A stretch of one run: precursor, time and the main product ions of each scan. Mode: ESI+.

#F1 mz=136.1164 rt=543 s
- 121.0878	100
- 120.0799	59
- 134.0969	41
- 106.0640	25
- 122.0911	13
- 91.0584	10
- 107.0701	10
- 93.0596	9
- 94.0664	8
- 92.0601	8
- 119.0586	8
- 95.0728	7
- 132.0828	7
- 118.0596	7
- 106.1457	4

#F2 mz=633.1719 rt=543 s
- 226.9520	100
- 158.9617	19
- 362.9346	12
- 109.1313	11
- 329.2409	10
- 470.2960	9
- 446.3658	8
- 90.9730	8
- 340.0901	8
- 431.9195	8
- 179.0647	8
- 227.9556	8
- 275.1248	8
- 430.9439	8
- 561.1507	8
- 359.2165	8
- 425.8279	8
- 630.4321	7

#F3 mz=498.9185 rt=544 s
- 158.9624	100
- 226.9521	84
- 497.2278	20
- 200.9505	20
- 342.8894	19
- 123.0372	18
- 159.9685	17
- 330.1485	16
- 399.2741	15
- 326.1791	15
- 301.8911	14
- 183.0605	14
- 284.1373	14
- 289.1070	14
- 353.1100	13
- 302.8773	13
- 157.9505	12
- 189.1364	12

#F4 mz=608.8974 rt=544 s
- 200.9510	100
- 336.9251	59
- 404.9110	27
- 296.2295	20
- 463.8923	18
- 137.0558	17
- 446.9091	17
- 270.9653	16
- 271.9785	16
- 607.3229	16
- 358.8438	16
- 158.9651	15
- 294.9532	15
- 496.3584	15
- 451.7437	15
- 405.2655	14
- 194.0591	14
- 529.4185	14

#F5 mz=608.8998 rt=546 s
- 200.9501	100
- 336.9274	44
- 378.9288	18
- 607.2960	18
- 137.0535	16
- 423.2044	15
- 337.2048	15
- 226.9487	15
- 249.1579	14
- 517.0953	14
- 577.3815	13
- 362.8550	13
- 268.9511	12
- 420.8658	12
- 538.2795	12
- 270.9785	11
- 281.8808	11
- 607.3721	11

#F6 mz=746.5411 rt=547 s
- 336.9235	100
- 200.9513	71
- 687.4957	66
- 432.3501	56
- 555.4893	50
- 335.2119	47
- 404.9340	46
- 426.9337	42
- 422.0788	40
- 107.9640	39
- 504.1789	39
- 407.0017	38
- 430.9208	38
- 208.1485	37
- 404.9181	37
- 518.0908	37
- 651.8486	37
- 378.9182	36

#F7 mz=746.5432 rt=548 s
- 336.9244	100
- 226.9506	87
- 200.9519	66
- 219.1756	40
- 385.2220	40
- 582.9311	38
- 543.9030	37
- 416.1907	36
- 270.9713	33
- 409.9818	33
- 349.2343	32
- 435.1681	32
- 294.9389	31
- 405.0443	30
- 158.9798	29
- 420.8770	28
- 472.8976	28
- 588.7941	28

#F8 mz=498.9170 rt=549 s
- 226.9495	100
- 158.9622	18
- 496.3307	15
- 280.8986	13
- 255.1944	13
- 422.1641	13
- 349.1897	13
- 496.2775	13
- 497.3732	12
- 294.9396	11
- 183.1409	11
- 296.8698	10
- 281.1054	10
- 362.9158	10
- 306.0576	10
- 419.1191	9
- 253.0877	9
- 302.1498	9

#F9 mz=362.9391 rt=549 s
- 158.9611	100
- 226.9503	82
- 230.0618	32
- 221.1541	31
- 235.1245	24
- 361.2598	23
- 360.2354	22
- 155.1091	21
- 203.0517	20
- 291.1844	19
- 361.2182	18
- 359.0918	17
- 343.3016	15
- 361.1766	14
- 228.7476	8

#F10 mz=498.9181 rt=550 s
- 158.9633	100
- 226.9495	36
- 427.3405	17
- 253.1036	16
- 161.0492	15
- 466.3208	15
- 401.8425	14
- 182.9025	14
- 308.1643	14
- 140.0658	13
- 199.0868	12
- 272.9077	12
- 410.2157	11
- 172.1108	11
- 497.4000	11
- 497.3023	11
- 371.1926	10
- 301.1026	9

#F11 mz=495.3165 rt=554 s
- 158.9647	100
- 226.9544	67
- 433.3251	56
- 288.9186	54
- 301.2148	47
- 347.1567	44
- 368.1907	42
- 337.1657	40
- 493.3106	40
- 298.9222	38
- 426.7918	38
- 218.9147	37
- 304.0850	37
- 165.0909	34
- 429.2787	31
- 493.2215	31
- 430.3014	30
- 251.1269	27

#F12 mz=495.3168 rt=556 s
- 158.9627	100
- 226.9530	79
- 220.9332	45
- 227.9516	38
- 158.9830	35
- 186.9400	35
- 251.1139	34
- 318.7891	34
- 230.9300	32
- 251.0887	32
- 451.2627	31
- 156.9469	30
- 493.2945	27
- 294.2366	27
- 176.9757	26
- 355.2533	25
- 97.1059	24
- 345.6746	24

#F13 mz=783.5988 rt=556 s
- 393.2981	100
- 413.2689	71
- 394.3012	34
- 414.2702	30
- 395.3039	10
- 140.9605	5
- 243.9469	5
- 415.2722	5
- 409.2587	5
- 431.2545	4
- 393.9521	4
- 416.8547	4
- 604.8305	4
- 287.9651	4
- 657.8043	4

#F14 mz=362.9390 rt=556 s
- 158.9650	100
- 226.9472	42
- 343.1556	24
- 361.2564	17
- 160.9681	17
- 322.8958	17
- 361.1934	16
- 324.2382	16
- 361.3599	16
- 253.0161	16
- 295.1146	15
- 293.1656	10
- 360.3240	9
- 274.1464	8
- 322.1130	8
- 159.8776	6
- 228.1049	6

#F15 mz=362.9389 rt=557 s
- 158.9635	100
- 226.9530	41
- 264.1915	17
- 317.9193	17
- 133.9818	16
- 361.2919	16
- 90.9772	15
- 108.0761	13
- 300.8865	13
- 159.9658	12
- 192.0825	12
- 361.1747	12
- 193.0822	10
- 293.2510	10
- 361.2614	10
- 160.0212	9
- 313.9996	9
- 227.0242	7

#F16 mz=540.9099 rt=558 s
- 200.9525	100
- 135.0036	26
- 539.4082	20
- 179.1109	18
- 234.8999	15
- 150.1313	14
- 202.9903	14
- 539.3481	14
- 465.2664	14
- 158.9680	13
- 466.2542	13
- 521.3004	13
- 217.9263	12
- 399.8919	12
- 255.2307	12
- 283.2531	12
- 226.9493	12
- 233.1554	12

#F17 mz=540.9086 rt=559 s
- 200.9514	100
- 158.9639	24
- 380.9155	13
- 230.9420	11
- 485.3802	11
- 271.0117	11
- 135.0064	10
- 201.9522	10
- 336.8802	10
- 226.8741	9
- 226.9460	9
- 216.9459	8
- 445.1447	8
- 453.3661	8
- 326.1941	7
- 479.3744	6
- 485.3451	6
- 495.2647	5

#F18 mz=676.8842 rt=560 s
- 200.9526	100
- 336.9243	34
- 158.9577	27
- 404.9095	21
- 308.9133	18
- 406.9263	17
- 135.0063	16
- 270.9799	15
- 228.9621	15
- 393.3006	15
- 447.3473	14
- 309.1338	14
- 507.4384	14
- 433.3986	14
- 466.8209	14
- 201.9535	13
- 226.9546	12
- 323.1171	12

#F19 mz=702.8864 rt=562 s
- 226.9514	100
- 158.9630	40
- 362.9290	33
- 294.9424	20
- 430.9152	19
- 227.9635	15
- 243.9405	14
- 370.1249	14
- 310.9229	13
- 326.8978	12
- 437.1857	12
- 540.7999	12
- 431.9211	11
- 381.2769	10
- 184.0694	10
- 453.8874	10
- 277.1465	10
- 393.2990	10

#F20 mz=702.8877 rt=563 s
- 226.9516	100
- 362.9293	20
- 158.9639	17
- 294.9396	11
- 588.0729	9
- 228.9507	8
- 296.9470	8
- 216.9229	8
- 502.8862	8
- 432.9276	8
- 558.9308	8
- 268.1367	7
- 407.2728	7
- 361.0162	7
- 411.0892	7
- 139.0040	7
- 181.0794	7
- 637.4509	7

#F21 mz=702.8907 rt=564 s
- 226.9518	100
- 362.9291	31
- 295.9391	19
- 158.9697	16
- 216.9254	11
- 430.9198	11
- 302.2445	11
- 227.9593	10
- 294.9302	9
- 592.0650	9
- 591.8229	9
- 505.4190	8
- 296.8813	8
- 513.8068	8
- 487.3642	8
- 642.5146	8
- 447.3140	8
- 274.1463	8

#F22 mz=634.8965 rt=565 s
- 226.9509	100
- 158.9601	23
- 227.9558	18
- 365.2023	15
- 496.3018	15
- 631.4393	14
- 362.9303	13
- 398.9410	12
- 520.8094	12
- 305.1753	12
- 558.7558	12
- 633.1859	12
- 405.3385	11
- 434.8960	11
- 429.3729	11
- 294.9400	11
- 337.1506	10
- 345.2417	10

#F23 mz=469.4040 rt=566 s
- 200.9524	100
- 158.9642	87
- 129.9864	81
- 132.9700	75
- 177.0895	74
- 221.9727	72
- 467.2643	70
- 427.3710	67
- 413.3351	61
- 247.1871	59
- 204.9314	58
- 343.1851	55
- 311.1458	52
- 332.1701	38
- 380.8612	33

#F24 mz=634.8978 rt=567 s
- 226.9529	100
- 158.9631	37
- 362.9286	27
- 430.9297	16
- 242.9225	16
- 599.8833	15
- 159.9634	13
- 230.9394	13
- 383.0906	13
- 378.9262	13
- 503.2521	12
- 90.9773	12
- 200.9456	12
- 317.8769	12
- 632.5241	12
- 362.8486	11
- 463.2256	11
- 435.2495	11

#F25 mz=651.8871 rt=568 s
- 226.9510	100
- 310.9305	28
- 243.9464	20
- 607.0015	18
- 265.9738	17
- 311.9320	17
- 189.0085	16
- 175.9634	16
- 610.7828	15
- 283.2600	15
- 158.9627	15
- 414.2911	15
- 195.0925	14
- 123.0399	14
- 502.8905	13
- 200.9540	13
- 294.9406	13
- 312.0351	13

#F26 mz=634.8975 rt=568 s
- 226.9498	100
- 158.9608	21
- 362.9229	13
- 294.9362	10
- 234.1187	9
- 299.1169	9
- 423.1710	8
- 567.4481	7
- 369.8940	7
- 393.3031	7
- 631.4521	7
- 236.9102	7
- 592.8041	7
- 183.1195	6
- 203.1454	6
- 226.9940	6
- 283.8417	6
- 293.1475	6

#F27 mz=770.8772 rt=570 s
- 226.9517	100
- 362.9262	36
- 294.9446	31
- 158.9650	20
- 430.9065	16
- 108.0837	14
- 463.1923	13
- 407.2015	11
- 254.9398	11
- 394.8905	11
- 317.1938	11
- 767.4982	10
- 601.4643	10
- 767.6802	10
- 364.8657	10
- 768.5131	9
- 702.8565	9
- 612.8362	9

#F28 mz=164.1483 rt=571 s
- 135.1033	100
- 134.0971	66
- 149.1198	26
- 120.0811	24
- 121.0882	21
- 148.1100	20
- 136.1052	15
- 106.0640	9
- 107.0830	8
- 146.0911	8
- 122.0856	8
- 147.0959	8
- 109.0859	7
- 150.1189	7
- 129.0632	7
- 138.0246	7
- 115.0508	6
- 134.8954	6

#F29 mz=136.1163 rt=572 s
- 121.0890	100
- 120.0818	42
- 106.0643	30
- 136.1128	27
- 134.0963	16
- 122.0918	11
- 105.0584	10
- 107.0708	6
- 104.0518	6
- 91.0553	6
- 107.0876	6
- 103.0527	5
- 130.0355	4
- 95.0657	4
- 108.0826	4
- 119.0694	4
- 107.8985	4

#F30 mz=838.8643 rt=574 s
- 430.9137	100
- 226.9523	86
- 294.9396	31
- 498.8981	29
- 158.9630	26
- 447.9122	26
- 362.9248	25
- 431.9048	20
- 487.9533	19
- 566.8939	19
- 836.5871	17
- 393.9285	17
- 503.2069	16
- 537.1963	15
- 431.9544	15
- 227.9577	14
- 284.9370	14
- 378.9025	14

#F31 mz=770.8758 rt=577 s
- 226.9541	100
- 362.9300	34
- 430.9164	28
- 158.9646	24
- 294.9409	20
- 498.9046	18
- 345.2234	15
- 336.9389	14
- 667.8419	13
- 295.9420	11
- 413.2773	11
- 645.7375	10
- 132.1017	9
- 432.9146	9
- 273.1950	9
- 451.1064	9
- 495.8455	9
- 639.7988	9

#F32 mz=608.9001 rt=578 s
- 200.9525	100
- 226.9510	37
- 135.0018	15
- 352.2474	11
- 378.9179	11
- 158.9629	9
- 382.1674	9
- 606.9026	9
- 111.1199	8
- 409.2908	8
- 222.0320	8
- 270.9737	8
- 202.9533	7
- 191.0604	7
- 324.2597	7
- 233.1188	7
- 606.3438	7
- 277.1830	7

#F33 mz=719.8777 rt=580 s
- 226.9527	100
- 380.9559	24
- 310.9384	22
- 311.9268	20
- 244.9770	18
- 200.9507	17
- 216.9227	16
- 599.8489	16
- 158.9618	15
- 243.9416	15
- 430.9308	15
- 469.9359	15
- 514.8817	15
- 717.5103	15
- 125.1393	15
- 346.2079	14
- 230.9332	14
- 375.9373	14

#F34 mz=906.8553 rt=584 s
- 362.9236	100
- 226.9522	62
- 430.9156	53
- 498.9036	51
- 244.9298	21
- 336.0585	19
- 658.1761	19
- 634.8906	18
- 431.9076	17
- 612.8586	17
- 634.7915	16
- 495.8447	16
- 200.9507	15
- 566.9011	15
- 598.8586	15
- 333.2661	14
- 291.2805	14
- 294.9392	14

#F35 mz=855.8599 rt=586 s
- 226.9516	100
- 379.9145	42
- 514.9009	40
- 243.9471	35
- 158.9618	34
- 446.9070	34
- 441.3031	33
- 380.9523	26
- 227.9594	24
- 242.9324	23
- 294.9347	23
- 446.9694	23
- 470.8423	23
- 144.9917	23
- 308.8895	23
- 611.0383	23
- 584.8242	22
- 665.4374	22

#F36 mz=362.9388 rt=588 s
- 158.9646	100
- 226.9519	77
- 260.1539	77
- 230.0668	67
- 347.1750	57
- 107.0544	54
- 90.9734	48
- 350.2895	43
- 228.0983	40
- 344.2444	40
- 297.0737	37
- 250.1563	36
- 134.0970	34
- 275.1625	29

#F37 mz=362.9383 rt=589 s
- 158.9620	100
- 230.0593	39
- 90.9754	30
- 142.1203	23
- 321.1949	23
- 240.1564	19
- 104.9681	19
- 305.2093	19
- 289.1375	18
- 231.0898	16
- 132.9903	16
- 226.9530	15
- 159.9854	14
- 240.0515	14
- 135.0524	12
- 361.3552	9
- 347.1813	7

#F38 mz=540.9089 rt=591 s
- 200.9512	100
- 129.9838	24
- 226.9482	18
- 277.1124	18
- 158.9632	17
- 227.9627	15
- 259.0047	15
- 472.3397	15
- 316.0399	14
- 391.0958	14
- 502.8164	14
- 397.1566	13
- 132.9878	13
- 537.6179	13
- 539.2902	13
- 243.9490	12
- 336.9337	12
- 339.0779	12

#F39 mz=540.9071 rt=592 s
- 200.9515	100
- 158.9631	18
- 226.9516	17
- 135.0039	14
- 166.9286	12
- 493.1923	12
- 336.9191	11
- 366.9182	10
- 175.1028	10
- 294.9322	10
- 192.9182	9
- 200.8288	9
- 243.9334	9
- 300.9334	9
- 480.2314	9
- 203.0688	8
- 348.8961	8
- 129.9846	8

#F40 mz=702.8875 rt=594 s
- 226.9499	100
- 362.9244	22
- 158.9631	14
- 294.9395	10
- 695.3111	6
- 409.2119	5
- 364.9188	5
- 498.9137	5
- 601.4495	5
- 411.1950	5
- 227.1247	5
- 644.0302	5
- 430.9084	5
- 153.1028	4
- 362.9787	4
- 273.7956	4
- 459.2046	4
- 532.8657	4

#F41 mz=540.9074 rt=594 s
- 200.9510	100
- 226.9472	44
- 135.0008	17
- 129.9876	14
- 252.8784	13
- 197.9732	13
- 538.2405	13
- 378.9001	12
- 203.1053	12
- 442.2412	11
- 381.1853	11
- 243.9391	11
- 242.9238	11
- 158.9649	10
- 283.7505	10
- 295.1538	10
- 419.8481	9
- 496.2545	9

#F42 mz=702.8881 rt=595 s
- 226.9502	100
- 158.9634	24
- 362.9246	23
- 430.9175	11
- 434.8994	9
- 294.9398	9
- 434.9492	8
- 700.8720	7
- 643.5077	6
- 336.9316	6
- 526.1816	6
- 197.0789	6
- 310.9332	6
- 226.9967	6
- 306.8841	6
- 498.8269	6
- 633.4351	6
- 608.8740	6

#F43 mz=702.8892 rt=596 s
- 226.9526	100
- 362.9283	25
- 294.9403	11
- 158.9649	9
- 430.9260	6
- 615.5340	6
- 218.9208	6
- 325.1462	6
- 200.9532	6
- 515.8832	5
- 269.1415	5
- 249.1535	5
- 271.1270	5
- 498.9000	5
- 700.5746	5
- 365.1537	5
- 688.5479	5
- 295.9535	5

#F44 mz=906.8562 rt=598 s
- 430.9160	100
- 498.9058	79
- 226.9508	73
- 362.9286	57
- 431.9197	29
- 566.8909	29
- 158.9682	28
- 634.8808	20
- 336.9406	18
- 354.9463	17
- 602.8508	17
- 135.0044	16
- 240.0957	16
- 310.3465	15
- 838.5120	14
- 844.7880	14
- 499.9023	14
- 511.9104	14

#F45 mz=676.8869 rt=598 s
- 472.9017	100
- 336.9285	83
- 226.9473	55
- 404.9130	48
- 158.9650	33
- 235.1379	29
- 362.9284	21
- 401.9429	19
- 473.9145	19
- 268.9390	18
- 401.2785	18
- 243.9410	17
- 200.9515	17
- 306.9062	17
- 571.5023	17
- 538.9328	16
- 540.9051	16
- 430.9193	15

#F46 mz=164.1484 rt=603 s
- 135.1038	100
- 134.0960	52
- 121.0897	19
- 149.1191	17
- 148.1114	15
- 120.0823	11
- 136.1054	10
- 133.0919	7
- 119.0591	6
- 146.0769	6
- 161.1156	6
- 105.0703	5
- 162.1302	5
- 108.0761	5
- 146.0985	5
- 91.0559	4

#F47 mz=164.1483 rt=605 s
- 135.1032	100
- 134.0955	50
- 149.1188	22
- 120.0808	20
- 148.1128	19
- 121.0862	10
- 147.0937	7
- 117.0761	6
- 136.1087	6
- 132.0792	6
- 107.0834	5
- 151.0984	5
- 94.0648	5
- 104.0487	5
- 115.0543	5

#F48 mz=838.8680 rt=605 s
- 430.9143	100
- 226.9519	77
- 362.9273	66
- 566.8868	36
- 498.8979	22
- 293.8647	19
- 158.9664	19
- 294.9398	18
- 216.9197	18
- 270.9726	18
- 431.9254	18
- 553.2468	18
- 707.2739	17
- 375.0500	16
- 634.8845	16
- 482.9895	16
- 336.9279	15
- 489.8984	15

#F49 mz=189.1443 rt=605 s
- 134.0960	100
- 149.1210	79
- 148.1149	23
- 147.9978	12
- 91.0550	12
- 156.0681	11
- 145.8917	11
- 150.1237	11
- 121.9736	9
- 92.0565	9
- 171.0948	8
- 132.0765	8
- 144.0753	7
- 174.1095	7
- 174.1332	7
- 135.1013	6

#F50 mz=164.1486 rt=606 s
- 135.1032	100
- 134.0956	55
- 149.1180	30
- 148.1101	28
- 136.1055	24
- 106.0643	24
- 121.0882	24
- 120.0809	24
- 150.1198	9
- 146.1025	9
- 119.0650	9
- 122.0931	8
- 137.1089	8
- 107.0729	7
- 93.0710	7
- 117.9622	7
- 105.0412	6
- 118.0703	6

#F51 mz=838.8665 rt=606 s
- 430.9107	100
- 362.9231	80
- 226.9513	46
- 363.9373	26
- 634.8809	15
- 654.8181	15
- 702.8483	15
- 266.9565	15
- 158.9609	14
- 586.5593	14
- 488.8963	13
- 200.9471	13
- 271.0956	12
- 411.1994	12
- 498.8977	12
- 467.2189	12
- 469.3322	12
- 432.9081	11

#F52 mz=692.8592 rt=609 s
- 226.9538	100
- 336.9312	45
- 352.8946	44
- 200.9515	43
- 216.9228	41
- 158.9590	31
- 284.9102	24
- 362.9377	21
- 421.9144	21
- 282.9753	21
- 282.9518	19
- 243.9450	18
- 608.8854	18
- 575.4861	17
- 287.0035	17
- 351.9378	17
- 502.8858	17
- 626.3591	16

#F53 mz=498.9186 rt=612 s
- 158.9639	100
- 226.9504	51
- 159.9684	11
- 230.9289	10
- 227.9644	8
- 249.1615	8
- 272.9144	7
- 497.3539	7
- 132.9879	6
- 250.8860	6
- 216.9276	6
- 283.1515	6
- 294.9326	5
- 230.9487	5
- 276.1591	5
- 173.0783	5
- 200.9539	4
- 370.1161	4

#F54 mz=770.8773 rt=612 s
- 226.9500	100
- 362.9233	65
- 430.9089	59
- 158.9637	35
- 294.9314	30
- 227.9568	22
- 431.9279	16
- 336.9277	14
- 414.2769	12
- 431.9009	11
- 540.8860	11
- 566.8889	11
- 768.4816	10
- 347.8673	10
- 455.0485	10
- 498.9042	10
- 239.1305	9
- 293.1680	9

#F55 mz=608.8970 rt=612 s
- 200.9522	100
- 226.9525	34
- 336.9240	26
- 135.0030	24
- 270.9825	12
- 251.0972	12
- 456.3145	11
- 335.1900	11
- 158.9646	10
- 249.1489	10
- 170.9640	10
- 161.0948	10
- 268.9413	10
- 267.9626	9
- 309.1610	9
- 129.9870	9
- 388.3183	9
- 447.9104	9

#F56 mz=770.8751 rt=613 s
- 226.9517	100
- 362.9275	53
- 294.9406	40
- 430.9179	31
- 158.9633	24
- 498.9022	16
- 363.9334	14
- 491.1680	13
- 431.9192	11
- 328.8958	11
- 200.9539	11
- 413.2582	10
- 193.0823	10
- 519.0944	10
- 718.8488	10
- 174.9351	10
- 429.1300	10
- 448.3041	10

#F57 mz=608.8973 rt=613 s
- 336.9261	100
- 200.9501	61
- 404.9149	30
- 472.9047	26
- 226.9485	22
- 164.8429	19
- 249.1688	16
- 265.9574	16
- 533.4850	15
- 495.9564	14
- 208.0689	13
- 201.9567	13
- 338.9175	13
- 346.8969	13
- 452.8497	13
- 379.9145	12
- 492.9471	12
- 202.9506	11

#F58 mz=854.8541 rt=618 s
- 226.9499	100
- 514.9006	54
- 430.9199	46
- 158.9624	45
- 294.9438	44
- 583.8821	44
- 323.9326	29
- 492.0089	27
- 515.8915	27
- 363.9168	26
- 243.9387	25
- 244.9199	25
- 381.2991	24
- 404.9166	24
- 599.8659	23
- 412.9171	23
- 556.8598	22
- 651.8588	22

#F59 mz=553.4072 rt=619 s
- 313.1820	100
- 551.6344	50
- 550.6278	47
- 553.4028	40
- 226.9557	33
- 298.9319	30
- 200.9520	26
- 313.2174	26
- 551.3510	26
- 216.9267	21
- 315.1803	19
- 314.1880	18
- 171.1337	18
- 263.1917	18
- 285.1921	17
- 291.1482	17
- 399.4099	17
- 280.8926	17

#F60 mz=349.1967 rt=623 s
- 212.2106	100
- 347.2065	100
- 177.0676	42
- 270.2542	35

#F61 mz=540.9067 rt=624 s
- 200.9524	100
- 286.0635	17
- 395.1065	17
- 135.0075	15
- 129.9875	15
- 226.9522	14
- 340.8958	14
- 197.9660	14
- 158.9567	13
- 336.9535	13
- 341.0795	13
- 386.3418	13
- 366.9003	13
- 264.1914	13
- 508.3002	12
- 538.5758	12
- 129.0000	11
- 469.3662	11

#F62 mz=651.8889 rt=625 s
- 226.9507	100
- 310.9286	22
- 200.9511	22
- 243.0962	18
- 328.9210	17
- 218.9210	17
- 243.9407	16
- 353.2044	16
- 569.4100	16
- 242.9439	16
- 625.4227	15
- 194.0818	15
- 236.0970	15
- 386.8505	15
- 250.0806	14
- 158.9637	13
- 294.9472	13
- 284.2588	12

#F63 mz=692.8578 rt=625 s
- 226.9516	100
- 472.9085	39
- 336.9314	37
- 216.9211	32
- 502.8721	32
- 200.9519	26
- 354.8993	25
- 265.9735	22
- 281.0901	19
- 158.9620	19
- 556.3500	19
- 406.9550	18
- 488.8769	18
- 505.2939	17
- 294.9540	16
- 440.2874	16
- 203.0328	16
- 632.9758	16

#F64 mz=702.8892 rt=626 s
- 226.9525	100
- 362.9287	29
- 430.9181	17
- 294.9385	16
- 158.9621	14
- 227.9532	9
- 699.6839	7
- 364.9306	6
- 168.0757	6
- 518.8861	6
- 228.9626	5
- 641.5372	5
- 364.9091	5
- 218.9324	5
- 504.8621	5
- 498.9040	5
- 645.4144	5
- 295.9489	4

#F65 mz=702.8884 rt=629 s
- 226.9509	100
- 362.9239	25
- 294.9392	18
- 158.9626	15
- 430.9173	11
- 227.9517	10
- 569.3875	8
- 226.9908	6
- 544.2250	5
- 354.8890	5
- 431.9166	5
- 243.9341	5
- 453.8489	4
- 197.0735	4
- 428.8695	4
- 531.4175	4
- 489.9153	4
- 511.6748	4

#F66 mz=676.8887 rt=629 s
- 200.9517	100
- 336.9303	37
- 226.9529	28
- 404.9172	26
- 270.9742	19
- 197.9798	15
- 509.8577	14
- 268.9480	13
- 486.2308	13
- 363.9327	13
- 434.9052	13
- 158.9650	13
- 446.9180	12
- 265.9640	12
- 243.9839	11
- 461.0168	11
- 557.8242	11
- 185.0534	11

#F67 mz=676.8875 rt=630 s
- 336.9249	100
- 404.9179	62
- 226.9515	50
- 270.9752	37
- 200.9523	29
- 430.9257	27
- 362.9314	21
- 317.1282	15
- 472.9019	14
- 406.2325	14
- 673.3818	14
- 405.9518	13
- 455.3345	13
- 540.8875	13
- 195.0950	13
- 247.1965	12
- 476.8897	12
- 542.8847	12

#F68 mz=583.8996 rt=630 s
- 226.9527	100
- 311.9272	33
- 379.9297	29
- 242.9327	27
- 243.9369	27
- 362.9242	27
- 294.9341	24
- 474.9707	23
- 581.0372	22
- 200.9595	21
- 165.1239	20
- 265.9540	20
- 581.6082	19
- 581.3767	19
- 209.0747	19
- 481.5077	19
- 181.0738	18
- 395.3081	18

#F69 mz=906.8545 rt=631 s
- 226.9507	100
- 430.9148	66
- 498.8978	54
- 362.9258	53
- 158.9660	30
- 566.8842	16
- 432.9341	15
- 634.8828	15
- 301.1998	14
- 770.8456	12
- 106.9635	12
- 371.8760	12
- 255.1123	12
- 365.9854	12
- 422.8809	12
- 233.1182	12
- 430.9611	12
- 569.8835	11

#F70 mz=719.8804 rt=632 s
- 226.9476	100
- 362.9275	30
- 200.9464	28
- 294.9460	22
- 325.0191	18
- 243.9430	18
- 472.9150	18
- 378.9081	17
- 514.8123	16
- 538.8567	16
- 353.0950	15
- 516.7557	15
- 692.7917	14
- 158.9639	13
- 244.9749	13
- 311.9320	13
- 310.9277	13
- 438.0133	13

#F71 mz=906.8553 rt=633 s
- 430.9141	100
- 226.9495	71
- 566.8864	44
- 498.9010	43
- 362.9240	25
- 158.9652	24
- 502.8770	19
- 634.8801	19
- 567.9025	18
- 499.9069	17
- 432.9042	16
- 270.9784	16
- 198.9889	15
- 200.9465	15
- 431.9265	14
- 242.9252	14
- 202.9501	14
- 594.2062	13

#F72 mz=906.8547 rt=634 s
- 226.9522	100
- 430.9140	94
- 362.9256	42
- 498.9037	31
- 566.8861	28
- 158.9659	20
- 702.8834	20
- 703.8665	18
- 447.9187	17
- 652.3107	17
- 294.9425	16
- 530.9528	15
- 494.9486	15
- 586.2516	15
- 563.8318	14
- 569.8589	13
- 255.1183	13
- 284.9593	12

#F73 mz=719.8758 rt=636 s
- 226.9530	100
- 244.9768	26
- 294.9390	25
- 158.9636	25
- 379.9181	24
- 243.9360	23
- 242.9267	20
- 310.9215	19
- 309.9675	18
- 448.9193	18
- 307.1533	16
- 465.2146	16
- 96.9256	15
- 446.9000	15
- 377.9965	15
- 111.1179	14
- 584.8862	14
- 430.9044	13

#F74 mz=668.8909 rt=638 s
- 226.9530	100
- 362.9198	32
- 200.9521	29
- 158.9651	26
- 298.9260	21
- 294.9414	20
- 243.9412	18
- 278.1886	18
- 399.2044	18
- 428.2325	17
- 175.0381	17
- 228.9599	17
- 227.9522	17
- 428.8216	17
- 512.8433	16
- 200.9769	16
- 265.9601	16
- 438.9657	16

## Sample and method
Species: Acropora yongei
Instrument: maXis
Material: coral tissue extract
Extract: 70% methanol
Method: C18 UPLC, positive ESI, maXis Q-TOF
Title: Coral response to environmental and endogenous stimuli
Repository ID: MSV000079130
